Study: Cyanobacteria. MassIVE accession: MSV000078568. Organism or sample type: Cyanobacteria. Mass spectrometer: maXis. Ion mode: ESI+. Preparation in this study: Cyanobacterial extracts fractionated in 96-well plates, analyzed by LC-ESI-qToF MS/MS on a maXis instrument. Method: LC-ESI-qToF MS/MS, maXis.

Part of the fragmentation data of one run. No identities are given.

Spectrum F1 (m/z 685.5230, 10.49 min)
{226.9488, 100}
{243.9417, 25}
{362.9199, 26}
{400.2964, 25}
{400.6748, 24}
{404.9211, 27}
{430.9089, 23}
{442.8665, 27}
{479.2201, 24}
{482.8740, 24}
{613.3887, 25}
{618.9965, 25}
{619.7296, 24}
{664.9514, 23}

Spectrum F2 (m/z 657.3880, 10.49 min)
{252.8750, 75}
{320.8551, 71}
{341.3484, 71}
{345.2280, 88}
{456.8407, 78}
{469.2295, 82}
{538.8342, 78}
{539.2346, 66}
{585.2828, 90}
{586.2629, 66}
{618.6103, 68}
{636.6243, 85}
{654.6465, 100}
{655.6417, 88}

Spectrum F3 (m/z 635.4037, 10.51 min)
{226.9501, 37}
{362.9252, 40}
{430.9126, 41}
{447.2206, 9}
{460.2224, 11}
{461.2325, 15}
{498.8994, 13}
{533.2546, 16}
{535.2672, 9}
{561.2871, 100}
{562.2875, 36}
{563.3007, 31}
{564.3035, 11}
{607.2932, 12}

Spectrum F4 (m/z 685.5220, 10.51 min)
{158.9592, 100}
{200.9481, 65}
{226.9584, 59}
{227.9517, 56}
{341.2022, 56}
{379.0860, 55}
{381.2826, 68}
{488.2743, 59}
{496.2581, 53}
{617.1968, 67}
{620.4498, 59}
{628.9466, 56}
{669.6164, 56}
{683.6469, 67}

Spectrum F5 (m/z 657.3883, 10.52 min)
{158.9585, 40}
{226.9483, 100}
{230.8487, 43}
{314.3016, 41}
{320.8955, 47}
{322.8846, 51}
{450.8237, 39}
{512.7274, 46}
{529.2546, 41}
{539.2395, 76}
{585.2850, 72}
{620.9606, 48}
{636.6293, 45}
{654.5239, 63}

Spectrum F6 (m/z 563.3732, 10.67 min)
{226.9489, 66}
{430.9109, 39}
{433.2024, 37}
{435.2507, 100}
{436.2562, 32}
{447.2169, 69}
{461.2306, 35}
{507.2763, 39}
{534.2643, 47}
{535.2717, 87}
{535.3036, 92}
{536.2695, 33}
{536.3059, 57}
{561.2850, 57}

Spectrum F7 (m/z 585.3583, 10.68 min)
{184.8872, 56}
{226.9483, 57}
{242.9258, 56}
{311.9258, 54}
{362.9279, 71}
{379.9328, 53}
{404.7939, 53}
{448.8674, 73}
{521.3671, 57}
{555.3527, 56}
{557.2427, 58}
{582.4009, 53}
{582.9009, 100}
{583.3991, 68}

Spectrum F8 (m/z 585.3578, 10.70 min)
{191.0183, 62}
{226.9489, 100}
{242.9204, 56}
{300.7834, 59}
{479.3734, 61}
{520.2039, 56}
{520.2993, 56}
{538.2115, 56}
{543.3585, 56}
{581.8336, 58}
{582.3993, 99}
{582.9069, 76}
{583.2527, 56}
{583.4070, 71}

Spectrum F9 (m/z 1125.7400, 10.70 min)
{226.9485, 4}
{466.5266, 3}
{563.3011, 100}
{564.3041, 37}
{565.3082, 12}

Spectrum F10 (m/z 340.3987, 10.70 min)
{102.8624, 76}
{109.1011, 61}
{196.0939, 62}
{221.1691, 64}
{267.1178, 55}
{277.9142, 55}
{314.9579, 73}
{324.3380, 70}
{338.3299, 100}

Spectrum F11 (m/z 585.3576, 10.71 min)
{85.9811, 24}
{97.1011, 24}
{108.0825, 23}
{226.9513, 46}
{249.1042, 41}
{281.9062, 31}
{284.8369, 33}
{314.2406, 23}
{362.9232, 27}
{521.8566, 22}
{537.5254, 26}
{582.4012, 100}
{582.9014, 39}
{583.3923, 47}

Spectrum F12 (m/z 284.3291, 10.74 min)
{83.1041, 40}
{112.1065, 37}
{115.9963, 37}
{135.0441, 36}
{138.0256, 39}
{160.1099, 42}
{174.9873, 37}
{227.1431, 40}
{243.8844, 54}
{266.2827, 66}
{269.7518, 36}
{279.7745, 37}
{282.2134, 38}
{284.3314, 100}
